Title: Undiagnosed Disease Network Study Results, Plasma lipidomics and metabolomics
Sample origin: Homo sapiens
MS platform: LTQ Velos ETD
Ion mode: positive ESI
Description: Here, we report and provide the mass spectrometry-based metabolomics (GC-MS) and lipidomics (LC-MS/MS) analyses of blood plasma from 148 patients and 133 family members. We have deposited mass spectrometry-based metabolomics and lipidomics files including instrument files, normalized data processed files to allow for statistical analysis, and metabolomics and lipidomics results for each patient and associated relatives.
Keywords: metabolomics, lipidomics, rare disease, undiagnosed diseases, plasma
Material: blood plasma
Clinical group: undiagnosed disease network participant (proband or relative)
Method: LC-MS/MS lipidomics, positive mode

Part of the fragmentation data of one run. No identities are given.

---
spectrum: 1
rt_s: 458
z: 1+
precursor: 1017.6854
m_z: [478.3685, 496.3579, 504.4789, 510.4098, 522.3605, 536.4326, 625.4748, 679.3915]
rel: [18, 100, 12, 7, 97, 4, 37, 9]

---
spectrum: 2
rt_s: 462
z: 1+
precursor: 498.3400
m_z: [104.1068, 105.1101, 184.0732, 185.0769, 186.0776, 480.3353, 498.3460]
rel: [49, 15, 100, 41, 32, 12, 30]

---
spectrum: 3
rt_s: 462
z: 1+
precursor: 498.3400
m_z: [104.0715, 184.0388, 185.0237, 186.0338, 478.3388, 479.3263, 480.3187]
rel: [5, 22, 10, 6, 4, 28, 100]

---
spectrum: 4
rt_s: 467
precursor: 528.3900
m_z: [104.1068, 184.0732, 269.0106, 510.3834, 528.3952]
rel: [45, 100, 3, 11, 40]

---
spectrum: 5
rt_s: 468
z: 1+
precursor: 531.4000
m_z: [104.1068, 105.1101, 184.0733, 185.0770, 186.0777, 513.3947, 531.4041]
rel: [42, 13, 100, 38, 28, 12, 21]

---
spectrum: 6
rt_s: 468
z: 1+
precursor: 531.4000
m_z: [184.0725, 185.0409, 186.0402, 511.4690, 512.4127, 513.3951]
rel: [23, 10, 5, 5, 41, 100]

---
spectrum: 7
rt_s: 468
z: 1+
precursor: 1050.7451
m_z: [104.1068, 184.0733, 258.1099, 504.3448, 511.3883, 522.3553, 529.3992]
rel: [59, 100, 3, 11, 10, 57, 59]

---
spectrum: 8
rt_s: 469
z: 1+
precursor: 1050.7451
m_z: [504.3887, 511.4155, 522.3886, 529.4137, 536.3942, 543.5247, 625.4934, 632.5460]
rel: [16, 15, 90, 100, 7, 7, 30, 30]

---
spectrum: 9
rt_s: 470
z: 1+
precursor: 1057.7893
m_z: [104.1068, 184.0733, 511.3887, 529.3995]
rel: [59, 100, 19, 100]

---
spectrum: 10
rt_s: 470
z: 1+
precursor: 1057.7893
m_z: [511.3455, 528.6608, 529.3559, 543.3792, 632.4351]
rel: [17, 5, 100, 7, 33]

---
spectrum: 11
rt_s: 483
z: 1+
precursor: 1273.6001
m_z: [239.0475, 295.1089, 393.0876, 417.8330, 469.0828, 525.1766, 581.2420, 637.3041, 695.5778, 1155.4780]
rel: [3, 3, 10, 3, 5, 32, 100, 23, 3, 4]

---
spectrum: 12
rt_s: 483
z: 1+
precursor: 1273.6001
m_z: [525.1293, 581.1964, 637.2378]
rel: [15, 40, 100]

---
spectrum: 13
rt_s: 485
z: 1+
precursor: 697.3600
m_z: [636.2476, 637.2789, 638.3813, 659.2941]
rel: [3, 100, 46, 11]

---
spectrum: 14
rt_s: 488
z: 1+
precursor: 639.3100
m_z: [337.0232, 338.0272, 393.0858, 394.0893, 395.0920, 526.1827, 527.1862, 582.2462, 583.2490, 639.3115]
rel: [3, 3, 4, 9, 7, 16, 30, 21, 100, 15]

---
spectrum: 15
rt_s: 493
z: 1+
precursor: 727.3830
m_z: [211.0153, 369.1823, 423.2330, 479.2382, 525.1620, 557.2081, 613.2676, 652.0926, 669.3307, 727.3804]
rel: [5, 33, 4, 5, 5, 13, 78, 5, 100, 5]

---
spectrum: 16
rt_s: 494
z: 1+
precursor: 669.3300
m_z: [181.0262, 245.0937, 283.1095, 313.1202, 339.1719, 369.1825, 501.1441, 557.2066, 613.2695, 669.3320]
rel: [17, 7, 12, 29, 3, 100, 3, 54, 99, 46]

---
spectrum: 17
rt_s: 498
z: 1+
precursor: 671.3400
m_z: [181.0261, 314.1232, 369.1822, 370.1859, 371.1885, 558.2094, 559.2122, 614.2716, 615.2751, 671.3347]
rel: [19, 19, 50, 75, 47, 39, 45, 58, 100, 52]

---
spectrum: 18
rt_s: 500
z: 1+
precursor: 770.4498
m_z: [610.4547, 667.2846, 669.3904, 685.4468, 709.6754, 710.3707, 711.3740, 712.4165, 726.4872, 752.2416]
rel: [5, 12, 100, 4, 6, 4, 7, 3, 4, 8]

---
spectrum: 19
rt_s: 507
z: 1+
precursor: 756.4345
m_z: [184.0735, 220.1678, 313.1191, 369.1826, 557.2060, 613.2696, 669.3316, 756.4264]
rel: [12, 3, 8, 42, 24, 89, 100, 4]

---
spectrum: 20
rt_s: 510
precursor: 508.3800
m_z: [104.0507, 124.9970, 184.0949, 199.0999, 431.2899, 449.3718, 489.4166, 490.3693]
rel: [100, 3, 11, 3, 7, 7, 6, 23]

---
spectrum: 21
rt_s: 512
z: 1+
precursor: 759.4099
m_z: [184.0733, 189.0315, 241.0622, 245.0937, 301.1570, 401.2082, 677.4031, 701.3568]
rel: [5, 4, 11, 17, 4, 100, 4, 14]

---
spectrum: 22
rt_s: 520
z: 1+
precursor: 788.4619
m_z: [184.0732, 189.0312, 241.0621, 245.0935, 301.1561, 371.1975, 401.2082, 701.3573]
rel: [6, 5, 12, 20, 3, 4, 100, 11]

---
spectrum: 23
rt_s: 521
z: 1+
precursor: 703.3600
m_z: [189.0310, 190.0341, 241.0625, 242.0656, 245.0936, 246.0972, 247.0991, 401.2084, 402.2122, 403.2147]
rel: [22, 9, 24, 16, 46, 31, 10, 56, 100, 83]

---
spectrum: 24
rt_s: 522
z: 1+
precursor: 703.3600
m_z: [189.0502, 241.0830, 245.1019, 401.2531, 402.2446, 403.2151, 646.3423, 647.4079]
rel: [3, 3, 3, 59, 100, 77, 3, 9]

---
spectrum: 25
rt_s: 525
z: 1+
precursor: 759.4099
m_z: [184.0731, 189.0314, 241.0620, 245.0932, 301.1571, 401.2085, 701.3567]
rel: [11, 4, 10, 15, 3, 100, 14]

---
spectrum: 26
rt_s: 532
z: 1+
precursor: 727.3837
m_z: [548.5041, 573.5607, 624.5204, 641.6284, 642.5031, 645.3157, 667.7380, 668.9111, 669.5459, 709.8237]
rel: [7, 7, 7, 8, 16, 32, 16, 30, 100, 7]

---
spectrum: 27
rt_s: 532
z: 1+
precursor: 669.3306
m_z: [181.0263, 245.0939, 283.1097, 313.1204, 369.1827, 501.1439, 557.2067, 613.2697, 614.2755, 669.3318]
rel: [18, 8, 12, 31, 100, 4, 56, 93, 5, 42]

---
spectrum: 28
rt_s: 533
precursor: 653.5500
m_z: [96.8713, 128.9536, 310.2807, 322.7318, 371.1718, 373.1882, 391.1984, 395.8316, 529.3861, 545.5094]
rel: [5, 20, 9, 6, 14, 100, 12, 6, 25, 8]

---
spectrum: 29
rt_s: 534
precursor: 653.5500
m_z: [228.1575, 373.1468, 391.1418, 529.4054, 545.5156, 563.3799, 595.4808, 621.5043, 635.5275, 636.4382]
rel: [9, 95, 7, 32, 100, 18, 25, 13, 32, 27]

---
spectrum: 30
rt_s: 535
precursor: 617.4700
m_z: [335.1866, 337.2430, 338.2107, 339.2589, 599.5061]
rel: [5, 100, 5, 49, 11]

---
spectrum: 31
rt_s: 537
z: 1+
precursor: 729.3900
m_z: [600.5707, 609.6437, 614.2778, 644.4139, 647.3287, 669.2895, 670.3672, 671.4844, 685.5563, 711.4923]
rel: [4, 5, 24, 19, 17, 23, 100, 24, 5, 12]

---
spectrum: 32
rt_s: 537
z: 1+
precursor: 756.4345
m_z: [181.0260, 245.0934, 283.1095, 313.1201, 369.1823, 557.2064, 613.2693, 669.3319]
rel: [5, 4, 6, 19, 54, 44, 100, 66]

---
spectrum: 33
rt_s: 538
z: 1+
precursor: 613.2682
m_z: [181.0262, 189.0313, 227.0468, 245.0936, 283.1095, 313.1201, 369.1824, 501.1440, 557.2064, 613.2692]
rel: [8, 4, 6, 8, 14, 100, 29, 8, 79, 37]

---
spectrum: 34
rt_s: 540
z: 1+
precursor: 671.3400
m_z: [313.1198, 314.1233, 369.1825, 370.1859, 371.1888, 558.2097, 559.2126, 614.2721, 615.2753, 671.3351]
rel: [18, 20, 47, 72, 46, 35, 47, 47, 100, 52]

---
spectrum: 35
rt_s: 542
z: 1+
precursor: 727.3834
m_z: [223.1797, 586.3470, 615.3553, 629.4187, 642.4930, 645.4125, 651.6732, 669.4053, 695.3848, 709.2184]
rel: [15, 13, 16, 45, 100, 63, 18, 72, 46, 13]

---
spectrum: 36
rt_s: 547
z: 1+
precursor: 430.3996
m_z: [311.2780, 318.9912, 321.0392, 345.2800, 370.4383, 371.3217, 372.3551, 395.3277, 412.3646, 413.3826]
rel: [59, 16, 28, 14, 19, 56, 28, 14, 67, 100]

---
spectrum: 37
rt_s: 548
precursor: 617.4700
m_z: [335.2990, 337.2646, 338.2822, 339.2626, 546.3806, 547.5030, 557.5486, 599.5028, 600.6340]
rel: [4, 100, 10, 64, 15, 4, 3, 15, 8]

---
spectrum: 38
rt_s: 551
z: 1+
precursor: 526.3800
m_z: [184.0395, 185.0187, 186.0363, 506.3413, 507.3785, 508.3437]
rel: [25, 10, 6, 4, 35, 100]

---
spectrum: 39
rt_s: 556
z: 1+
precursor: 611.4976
m_z: [355.1316, 356.0937, 524.4702, 535.5854, 546.4839, 553.5104, 555.2991, 579.5266, 593.6586, 594.4536]
rel: [66, 92, 69, 45, 41, 100, 63, 43, 46, 30]

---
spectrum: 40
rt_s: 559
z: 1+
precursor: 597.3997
m_z: [219.1105, 524.0815, 579.7106, 580.3849]
rel: [100, 4, 12, 10]

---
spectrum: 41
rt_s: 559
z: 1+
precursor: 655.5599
m_z: [104.1066, 184.0733, 274.2652, 373.1684, 373.9043, 375.1815, 524.3656, 543.1880, 597.4069, 599.2485]
rel: [42, 43, 22, 44, 22, 100, 52, 26, 27, 27]

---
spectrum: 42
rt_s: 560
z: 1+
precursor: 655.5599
m_z: [373.2578, 375.3009, 524.3693, 570.2787, 571.3835, 573.4109, 597.4393, 599.3241, 637.5375, 638.4650]
rel: [27, 69, 100, 27, 36, 67, 64, 83, 59, 77]

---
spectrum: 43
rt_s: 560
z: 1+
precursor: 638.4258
m_z: [165.0311, 241.0626, 297.1249, 298.1285, 353.1874, 354.1909, 525.2193, 526.2223, 581.2809, 582.2843]
rel: [13, 6, 7, 5, 50, 62, 6, 22, 14, 100]

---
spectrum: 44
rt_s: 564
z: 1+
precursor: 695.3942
m_z: [128.9533, 353.1879, 393.9197, 403.9642, 581.2792, 635.3863, 637.3404, 695.3875]
rel: [10, 16, 4, 4, 35, 3, 100, 15]

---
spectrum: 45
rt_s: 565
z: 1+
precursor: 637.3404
m_z: [165.0312, 241.0624, 297.1249, 353.1873, 393.0861, 525.1609, 525.2247, 581.2134, 581.2864, 637.3427]
rel: [15, 7, 12, 100, 7, 9, 21, 17, 85, 95]

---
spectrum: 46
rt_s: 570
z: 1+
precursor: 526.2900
m_z: [104.1068, 167.9798, 184.0733, 185.0770, 423.3047, 465.2352, 482.3779, 483.2467, 526.2881]
rel: [4, 24, 11, 3, 3, 100, 9, 4, 74]

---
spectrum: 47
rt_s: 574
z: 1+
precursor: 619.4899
m_z: [337.2046, 338.2819, 339.2086, 340.1922, 601.4501, 619.4946]
rel: [6, 3, 100, 7, 5, 86]

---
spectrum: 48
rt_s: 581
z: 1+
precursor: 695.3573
m_z: [327.0847, 538.4052, 594.2551, 603.5681, 610.0883, 613.3533, 617.3629, 635.2897, 637.3524, 677.4852]
rel: [49, 22, 23, 21, 24, 33, 26, 59, 100, 49]

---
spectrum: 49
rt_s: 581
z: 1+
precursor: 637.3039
m_z: [337.0045, 363.1843, 393.0513, 413.0108, 449.1335, 469.1540, 525.1913, 581.2621]
rel: [24, 4, 77, 12, 7, 16, 27, 100]

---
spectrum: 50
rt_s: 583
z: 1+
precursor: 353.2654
m_z: [165.1334, 208.1554, 220.1445, 230.2934, 238.2790, 266.3322, 279.2672, 294.3258, 295.3124, 335.2401]
rel: [7, 10, 7, 11, 9, 16, 7, 12, 10, 100]

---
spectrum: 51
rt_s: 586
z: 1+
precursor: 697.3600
m_z: [577.5497, 607.5900, 612.3784, 614.8256, 615.5170, 637.2924, 638.3775, 639.3333, 679.4742, 680.6057]
rel: [14, 11, 26, 33, 23, 100, 84, 23, 32, 19]

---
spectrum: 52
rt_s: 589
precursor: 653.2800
m_z: [329.0968, 369.1824, 385.1588, 409.0631, 541.1571, 597.2191, 653.2815]
rel: [9, 6, 4, 7, 34, 100, 77]

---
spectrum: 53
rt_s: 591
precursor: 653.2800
m_z: [329.1359, 369.1790, 447.2495, 541.1649, 597.2424]
rel: [3, 21, 7, 10, 100]

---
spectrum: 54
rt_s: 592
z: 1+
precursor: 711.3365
m_z: [369.1501, 447.1693, 597.2796, 651.4673, 652.7488, 653.3788]
rel: [24, 4, 5, 7, 22, 100]

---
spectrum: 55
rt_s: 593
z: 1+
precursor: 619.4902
m_z: [339.2012, 340.2720, 341.1612, 601.4163]
rel: [100, 9, 4, 10]

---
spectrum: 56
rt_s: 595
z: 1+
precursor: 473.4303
m_z: [131.0986, 163.0955, 173.0923, 191.1580, 198.1543, 209.1222, 226.1084, 228.1524, 244.0495, 286.1922]
rel: [9, 20, 49, 15, 12, 18, 16, 27, 100, 24]

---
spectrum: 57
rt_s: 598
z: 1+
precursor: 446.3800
m_z: [312.3099, 361.0985, 364.0829, 386.2125, 388.1499, 403.1833, 411.2610, 428.5075, 429.3498, 430.2018]
rel: [33, 64, 27, 100, 65, 30, 25, 88, 92, 46]

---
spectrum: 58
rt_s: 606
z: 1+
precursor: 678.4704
m_z: [184.0828, 593.2149, 597.0640, 618.4303, 619.4541, 620.3627, 621.2904, 635.3971, 660.5779, 661.5929]
rel: [100, 10, 8, 8, 5, 5, 7, 5, 7, 26]

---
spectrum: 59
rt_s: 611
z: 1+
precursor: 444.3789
m_z: [325.2582, 359.0971, 362.9475, 384.2172, 385.1829, 386.0608, 387.0491, 400.1320, 426.2948, 427.3196]
rel: [23, 42, 35, 19, 21, 30, 19, 20, 100, 91]

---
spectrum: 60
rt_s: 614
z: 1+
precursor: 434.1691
m_z: [95.0847, 128.9535, 163.0608, 181.0704, 237.0791, 268.8907, 376.8434, 415.3589, 416.3617]
rel: [3, 10, 13, 4, 100, 3, 4, 7, 8]

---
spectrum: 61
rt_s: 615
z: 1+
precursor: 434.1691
m_z: [237.0457, 385.1007, 415.3433, 416.3436, 417.1363]
rel: [28, 100, 10, 21, 22]

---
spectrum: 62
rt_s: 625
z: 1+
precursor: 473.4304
m_z: [163.0988, 173.0612, 181.0996, 198.1208, 209.1218, 227.1169, 228.1389, 244.1009, 286.2897, 314.3273]
rel: [22, 31, 20, 40, 21, 23, 96, 100, 80, 24]

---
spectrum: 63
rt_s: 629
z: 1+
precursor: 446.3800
m_z: [228.2896, 360.9068, 364.0822, 386.2029, 387.1634, 387.9698, 428.1699, 429.2142, 430.1641, 437.2928]
rel: [22, 41, 27, 59, 33, 39, 60, 100, 87, 25]

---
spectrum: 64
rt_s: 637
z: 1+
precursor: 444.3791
m_z: [253.8022, 311.3234, 360.1136, 362.0979, 384.2255, 386.2947, 403.3439, 408.4825, 426.4754, 427.4019]
rel: [14, 35, 20, 18, 31, 32, 18, 15, 48, 100]

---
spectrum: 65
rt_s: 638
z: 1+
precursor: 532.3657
m_z: [273.2153, 371.2641, 391.9623, 450.3494, 473.4882, 474.4537, 496.5514, 513.4941, 514.4480, 515.3630]
rel: [7, 7, 11, 35, 17, 31, 31, 24, 82, 100]

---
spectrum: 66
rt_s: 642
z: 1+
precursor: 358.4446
m_z: [268.2655, 269.1389, 300.2484, 301.2796, 311.0900, 326.3212, 340.3228, 341.2400, 344.3161, 358.4427]
rel: [2, 3, 3, 1, 2, 1, 11, 6, 2, 100]

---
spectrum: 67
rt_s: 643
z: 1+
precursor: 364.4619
m_z: [210.0315, 252.2949, 305.2576, 307.2931, 310.3258, 315.9510, 329.3845, 345.2012, 346.2670, 347.4201]
rel: [19, 16, 30, 16, 18, 13, 18, 22, 100, 43]

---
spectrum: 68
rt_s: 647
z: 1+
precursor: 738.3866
m_z: [229.1464, 439.4897, 548.3391, 618.4843, 678.5170, 679.4712, 680.5397, 720.5035, 721.5126]
rel: [7, 6, 100, 5, 8, 4, 5, 6, 5]

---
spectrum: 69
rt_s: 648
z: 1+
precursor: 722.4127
m_z: [213.1564, 532.2510, 533.2809, 637.4578, 705.5131, 722.4219]
rel: [4, 100, 21, 3, 5, 67]

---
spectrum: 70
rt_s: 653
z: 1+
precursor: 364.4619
m_z: [239.1248, 278.9328, 281.1102, 307.2930, 308.1340, 318.1751, 323.3159, 336.1953, 346.2894, 347.2225]
rel: [24, 40, 28, 25, 24, 25, 32, 26, 100, 73]

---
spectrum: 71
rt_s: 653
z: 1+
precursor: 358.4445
m_z: [128.9533, 358.4449]
rel: [1, 100]

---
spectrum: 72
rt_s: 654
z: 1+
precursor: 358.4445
m_z: [115.0812, 205.2610, 297.2687, 300.1553, 313.2202, 315.3652, 325.2505, 331.2284, 341.2916, 342.0769]
rel: [13, 13, 22, 31, 26, 19, 19, 15, 100, 14]

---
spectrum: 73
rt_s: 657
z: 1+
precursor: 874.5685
m_z: [567.4268, 575.6038, 577.6724, 789.3723, 792.3589, 793.0662, 814.6302, 816.5936, 856.5134, 857.6113]
rel: [23, 22, 26, 100, 64, 28, 30, 44, 47, 38]

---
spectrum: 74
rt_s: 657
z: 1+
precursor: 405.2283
m_z: [97.1010, 109.1008, 128.9536, 151.1485, 164.9204, 185.8555, 270.8250, 321.2761, 341.3747, 405.2285]
rel: [3, 5, 5, 3, 5, 2, 3, 3, 3, 100]

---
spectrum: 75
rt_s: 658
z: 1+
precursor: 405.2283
m_z: [279.1991, 293.2688, 321.3069, 335.3469, 344.9837, 347.2992, 359.2440, 369.3785, 386.9742, 388.0369]
rel: [22, 33, 25, 15, 16, 37, 22, 25, 100, 44]

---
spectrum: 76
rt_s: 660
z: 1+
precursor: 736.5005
m_z: [429.2198, 593.2024, 651.2835, 654.4254, 677.3764, 678.5173, 679.4092, 701.5144, 718.4189, 719.3821]
rel: [22, 24, 100, 36, 26, 78, 24, 34, 33, 29]

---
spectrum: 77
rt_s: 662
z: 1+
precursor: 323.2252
m_z: [165.2121, 211.1518, 236.2146, 238.9709, 251.2234, 252.2969, 263.1149, 277.2707, 305.2238, 306.1907]
rel: [12, 16, 15, 13, 14, 13, 36, 16, 100, 24]

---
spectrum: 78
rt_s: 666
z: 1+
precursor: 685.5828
m_z: [209.1772, 210.1851, 225.1952, 226.1805, 227.2119, 418.3318, 419.3626, 420.3481, 437.3736, 625.4153]
rel: [8, 100, 8, 11, 51, 5, 9, 7, 33, 15]

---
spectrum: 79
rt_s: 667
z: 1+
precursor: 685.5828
m_z: [210.1492, 226.1140, 435.3678, 436.3867, 437.3530, 453.3123, 483.3557, 594.0878, 595.4419, 653.5483]
rel: [4, 4, 15, 6, 21, 33, 10, 3, 100, 4]

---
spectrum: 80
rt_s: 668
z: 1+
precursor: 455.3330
m_z: [352.2849, 370.2085, 371.2006, 394.9826, 397.1598, 410.7800, 413.1390, 419.0361, 437.2937, 438.3465]
rel: [35, 25, 61, 31, 70, 15, 20, 15, 100, 85]

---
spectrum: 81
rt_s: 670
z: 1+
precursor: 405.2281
m_z: [275.3099, 279.2578, 320.0124, 321.1849, 323.0106, 335.3363, 345.1195, 347.1310, 369.3724, 387.3939]
rel: [16, 17, 24, 26, 21, 18, 26, 27, 39, 100]

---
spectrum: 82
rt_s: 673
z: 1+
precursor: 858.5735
m_z: [772.9523, 773.8557, 776.3560, 777.4478, 798.4726, 800.8059, 802.7120, 814.2467, 840.0685, 840.8396]
rel: [68, 100, 38, 83, 44, 35, 33, 35, 24, 42]

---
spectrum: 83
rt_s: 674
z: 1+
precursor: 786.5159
m_z: [184.0756, 546.4452, 568.3525, 701.1948, 702.2055, 704.2577, 727.4305, 728.5684, 769.4415, 786.5061]
rel: [47, 28, 34, 100, 32, 46, 27, 27, 25, 88]

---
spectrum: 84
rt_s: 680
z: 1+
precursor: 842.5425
m_z: [590.3221, 604.2866, 624.2116, 757.3242, 760.3336, 761.2308, 782.2935, 784.5282, 785.3861, 786.5997]
rel: [29, 57, 43, 100, 76, 60, 28, 59, 30, 40]

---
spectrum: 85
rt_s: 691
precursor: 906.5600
m_z: [429.1260, 430.2865, 821.2636, 822.2330, 824.2482, 825.1057, 846.1894, 849.3083, 862.3272, 889.7225]
rel: [50, 28, 100, 56, 63, 26, 41, 37, 33, 94]

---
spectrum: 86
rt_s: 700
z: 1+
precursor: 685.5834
m_z: [128.9531, 209.1776, 210.1852, 227.2117, 420.3463, 437.3739, 625.4168, 627.4196]
rel: [3, 3, 100, 43, 4, 7, 17, 4]

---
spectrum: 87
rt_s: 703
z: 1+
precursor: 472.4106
m_z: [325.3710, 387.0753, 388.1424, 412.1622, 413.5046, 414.3345, 416.1800, 417.2857, 454.4414, 455.3255]
rel: [77, 52, 25, 25, 22, 80, 29, 43, 100, 74]

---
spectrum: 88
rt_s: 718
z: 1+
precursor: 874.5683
m_z: [577.6556, 789.2510, 792.5673, 793.3691, 813.9731, 814.6266, 817.3401, 830.9659, 856.5607, 857.7061]
rel: [39, 99, 100, 42, 42, 35, 34, 37, 55, 56]

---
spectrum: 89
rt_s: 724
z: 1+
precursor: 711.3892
m_z: [128.9545, 283.1094, 454.2921, 489.1020, 591.6352, 598.9636, 625.4148, 626.3127, 626.4215, 653.3332]
rel: [6, 5, 10, 4, 4, 4, 23, 10, 100, 8]

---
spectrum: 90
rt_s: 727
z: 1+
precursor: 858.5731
m_z: [652.6305, 673.8295, 773.3869, 774.3161, 776.5352, 777.3036, 798.5806, 800.8389, 802.5441, 840.6443]
rel: [25, 24, 100, 41, 61, 39, 47, 33, 28, 46]

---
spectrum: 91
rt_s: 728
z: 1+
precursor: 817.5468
m_z: [219.0782, 575.6215, 576.2382, 631.6773, 632.3121, 687.6746, 688.3506]
rel: [12, 8, 92, 17, 100, 4, 17]

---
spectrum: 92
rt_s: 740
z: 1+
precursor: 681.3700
m_z: [561.4904, 595.6136, 596.3483, 598.8674, 599.6379, 607.3581, 621.3458, 622.4103, 623.4139, 673.1768]
rel: [41, 16, 33, 33, 45, 22, 93, 100, 56, 21]

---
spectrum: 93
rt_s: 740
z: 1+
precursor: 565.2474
m_z: [215.0776, 241.2064, 271.1577, 279.0598, 335.1289, 453.0456, 508.4899, 509.1799]
rel: [4, 4, 11, 7, 21, 7, 4, 100]

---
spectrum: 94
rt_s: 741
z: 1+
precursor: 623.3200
m_z: [147.1170, 148.1202, 244.9980, 343.2223, 377.0918, 378.0945, 433.1541, 434.1577, 435.1597, 623.3172]
rel: [5, 3, 4, 2, 3, 4, 25, 40, 12, 100]

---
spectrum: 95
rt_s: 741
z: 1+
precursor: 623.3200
m_z: [272.1891, 335.1730, 336.1808, 337.1936, 433.1620, 434.1633, 510.2274, 511.2042, 566.3145, 567.2711]
rel: [9, 7, 11, 9, 12, 18, 19, 35, 26, 100]

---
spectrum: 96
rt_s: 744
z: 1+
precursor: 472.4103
m_z: [128.9535, 144.9251, 188.0018, 209.9073, 274.1524, 295.3264, 357.1460, 360.9098, 366.7969, 410.2441]
rel: [100, 23, 18, 18, 17, 18, 57, 25, 20, 18]

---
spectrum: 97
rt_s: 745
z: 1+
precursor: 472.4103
m_z: [188.1390, 386.9377, 387.9387, 390.9362, 398.8462, 414.2310, 415.1231, 417.2654, 454.2603, 472.4165]
rel: [40, 97, 40, 43, 38, 45, 34, 86, 98, 100]

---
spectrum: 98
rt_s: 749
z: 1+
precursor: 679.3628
m_z: [594.2021, 597.1824, 598.2020, 619.5021, 620.3114, 621.3858, 660.5270, 661.5057, 662.4790, 663.1837]
rel: [76, 86, 25, 79, 17, 100, 17, 74, 60, 17]

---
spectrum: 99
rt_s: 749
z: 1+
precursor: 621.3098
m_z: [184.0732, 215.1431, 223.0517, 271.2054, 279.1145, 335.1764, 433.1537, 453.1227, 509.1849, 621.3111]
rel: [79, 25, 29, 49, 41, 30, 24, 37, 80, 100]

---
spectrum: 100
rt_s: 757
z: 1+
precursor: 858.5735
m_z: [720.5488, 773.3770, 776.5547, 777.5519, 798.2646, 800.5129, 814.7447, 816.3076, 838.2947, 840.4492]
rel: [100, 24, 19, 9, 12, 8, 9, 8, 7, 6]

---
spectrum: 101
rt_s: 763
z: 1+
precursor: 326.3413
m_z: [239.1948, 241.0201, 245.0055, 251.0589, 259.1605, 267.1985, 283.1685, 298.3069, 308.3019, 309.2633]
rel: [32, 18, 21, 16, 13, 17, 12, 12, 100, 30]

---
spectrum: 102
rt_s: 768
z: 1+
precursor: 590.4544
m_z: [184.0297, 504.9949, 506.0735, 508.0500, 509.0223, 522.4192, 530.3036, 532.4078, 572.3690, 573.4294]
rel: [11, 30, 19, 9, 15, 10, 14, 11, 89, 100]

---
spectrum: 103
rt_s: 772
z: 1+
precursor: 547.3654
m_z: [419.2743, 462.1396, 462.9836, 464.9492, 487.3311, 488.3773, 489.3027, 528.4984, 529.5134, 530.4759]
rel: [8, 10, 10, 17, 13, 12, 12, 29, 100, 27]

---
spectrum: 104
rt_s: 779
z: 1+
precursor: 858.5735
m_z: [128.9533, 146.1083, 184.0731, 413.8761, 414.0511, 513.6238, 549.9949, 556.1943, 670.0941, 711.6263]
rel: [85, 30, 100, 26, 26, 29, 28, 28, 28, 30]

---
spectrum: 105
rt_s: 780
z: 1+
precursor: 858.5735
m_z: [740.3156, 773.1978, 776.4691, 777.4083, 798.6321, 799.8907, 800.9361, 801.5807, 814.4725, 840.4222]
rel: [27, 100, 41, 91, 78, 49, 27, 30, 33, 56]

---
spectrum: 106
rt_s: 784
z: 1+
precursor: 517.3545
m_z: [359.3263, 375.3014, 432.0645, 432.8528, 435.2547, 457.1760, 459.3237, 467.5011, 481.4791, 499.4291]
rel: [10, 7, 13, 8, 14, 13, 9, 11, 11, 100]

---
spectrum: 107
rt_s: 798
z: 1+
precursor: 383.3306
m_z: [163.1557, 247.2650, 271.3130, 296.2877, 301.1121, 323.2437, 324.1491, 325.0364, 365.1921, 366.2591]
rel: [21, 15, 10, 14, 29, 42, 15, 22, 100, 19]

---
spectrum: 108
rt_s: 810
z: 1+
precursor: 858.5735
m_z: [440.3038, 773.5342, 776.5483, 777.5529, 798.8110, 799.5215, 800.6191, 816.8224, 824.6581, 840.6358]
rel: [32, 50, 38, 28, 73, 52, 32, 25, 34, 100]

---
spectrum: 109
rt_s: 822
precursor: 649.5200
m_z: [184.0132, 184.9949, 185.9963, 631.4663]
rel: [100, 37, 14, 14]

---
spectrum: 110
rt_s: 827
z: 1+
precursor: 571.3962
m_z: [272.2944, 413.2891, 486.2203, 487.2224, 489.2715, 513.2963, 527.2729, 535.0947, 553.6317, 554.5117]
rel: [51, 47, 56, 42, 39, 38, 30, 29, 90, 100]

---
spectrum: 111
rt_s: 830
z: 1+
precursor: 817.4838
m_z: [282.9207, 535.4213, 557.4254, 575.5162]
rel: [100, 27, 25, 4]

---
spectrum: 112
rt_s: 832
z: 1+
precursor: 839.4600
m_z: [286.9500, 569.1916, 720.5669]
rel: [100, 6, 7]

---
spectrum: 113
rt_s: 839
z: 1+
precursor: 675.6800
m_z: [184.0732, 185.0769, 186.0777]
rel: [100, 29, 13]

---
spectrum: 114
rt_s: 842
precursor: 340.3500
m_z: [255.2892, 256.2463, 303.3217, 304.3771, 305.3546, 322.3781, 323.3609]
rel: [3, 4, 4, 9, 49, 19, 100]

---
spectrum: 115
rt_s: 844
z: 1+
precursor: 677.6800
m_z: [184.0375, 185.0507, 338.3668, 339.3419, 340.3800, 592.5577, 595.2529, 619.3848, 659.5216, 661.5308]
rel: [100, 20, 24, 50, 26, 6, 6, 5, 12, 10]

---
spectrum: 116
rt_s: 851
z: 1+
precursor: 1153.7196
m_z: [722.7413, 934.8583, 977.7800, 1035.6320, 1051.4686, 1068.5778, 1071.6138, 1094.9170, 1109.9949, 1122.7549]
rel: [56, 75, 45, 71, 63, 100, 45, 41, 88, 55]

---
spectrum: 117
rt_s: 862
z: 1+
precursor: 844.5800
m_z: [502.5521, 520.5434, 759.4818, 762.4786, 784.6228, 785.5753, 786.5869, 788.4752, 826.4953, 844.5914]
rel: [66, 64, 100, 38, 46, 51, 39, 38, 37, 62]

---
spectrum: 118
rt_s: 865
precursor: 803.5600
m_z: [203.0961, 204.1525, 219.1211, 220.1323, 221.1299, 729.3257, 730.4390, 785.8284, 786.5073]
rel: [7, 5, 100, 79, 17, 4, 10, 13, 36]
